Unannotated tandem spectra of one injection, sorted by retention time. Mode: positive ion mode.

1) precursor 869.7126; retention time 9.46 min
# faint, up to 8%
74.098; 75.102; 184.071; 185.070; 197.077; 579.539; 601.513; 693.591; 723.479; 725.493; 762.514; 778.731; 782.547; 782.582; 789.673; 792.538; 796.634; 809.633; 809.775; 809.827; 811.586; 811.626; 811.656; 852.583; 852.762; 860.835
# moderate, 8 to 33%
784.579
# intense, over 33%
869.708

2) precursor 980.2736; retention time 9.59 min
# faint, up to 8%
147.066; 207.032; 221.085; 281.051; 291.230; 295.102; 341.017; 355.071; 369.123; 415.037; 655.492; 963.247
# moderate, 8 to 33%
429.087; 503.107; 963.724
# intense, over 33%
980.276

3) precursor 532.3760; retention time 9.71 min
# faint, up to 8%
115.021; 123.118; 403.233
# moderate, 8 to 33%
143.016; 329.214; 532.383
# intense, over 33%
515.411

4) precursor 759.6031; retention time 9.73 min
# faint, up to 8%
369.194; 699.505
# moderate, 8 to 33%
185.075; 605.549; 742.532
# intense, over 33%
184.073; 351.232

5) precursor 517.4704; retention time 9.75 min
# faint, up to 8%
81.072; 123.118; 480.929; 515.842
# intense, over 33%
517.472

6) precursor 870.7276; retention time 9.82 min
# faint, up to 8%
184.073; 313.277; 395.312; 397.335; 423.310; 425.327; 439.346; 441.321; 453.360; 523.472; 537.487; 572.470; 573.486; 574.487; 575.495; 579.526; 597.473; 598.493; 599.502; 669.590; 685.610; 783.582; 785.589; 810.598; 812.620; 853.717
# moderate, 8 to 33%
551.503
# intense, over 33%
870.739

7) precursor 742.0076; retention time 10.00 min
# faint, up to 8%
576.849
# moderate, 8 to 33%
577.848; 659.929
# intense, over 33%
742.006

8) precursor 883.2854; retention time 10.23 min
# faint, up to 8%
579.793; 580.803; 581.821; 581.843; 609.874; 612.866; 612.891; 613.889; 613.906; 698.509; 698.542; 764.461; 809.745; 823.403; 823.477; 877.702; 877.737; 877.750
# moderate, 8 to 33%
578.824; 579.820; 580.834; 610.873; 611.887
# intense, over 33%
883.276

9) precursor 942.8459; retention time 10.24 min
# faint, up to 8%
59.063; 88.113; 100.112; 373.206; 374.232; 552.522; 663.504; 664.537; 669.569; 817.510; 857.570; 857.595; 857.632; 882.566; 882.653; 907.649; 925.602
# intense, over 33%
942.839

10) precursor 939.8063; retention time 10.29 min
# faint, up to 8%
59.064; 291.235; 577.520; 578.522; 631.545; 857.593; 879.626; 879.665; 879.703; 879.735; 881.758
# moderate, 8 to 33%
854.730
# intense, over 33%
939.804

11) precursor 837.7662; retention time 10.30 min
# faint, up to 8%
59.063; 184.073; 537.490; 538.484; 549.496; 550.492; 551.495; 551.517; 552.485; 563.492; 564.504; 566.513; 575.496; 577.517; 578.503; 578.526; 581.506; 581.534; 583.526; 651.524; 735.577; 736.583; 778.593; 835.091
# moderate, 8 to 33%
652.535; 696.500
# intense, over 33%
837.764

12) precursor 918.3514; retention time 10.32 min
# moderate, 8 to 33%
612.885; 614.898
# intense, over 33%
613.891; 918.349

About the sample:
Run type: pooled QC
Data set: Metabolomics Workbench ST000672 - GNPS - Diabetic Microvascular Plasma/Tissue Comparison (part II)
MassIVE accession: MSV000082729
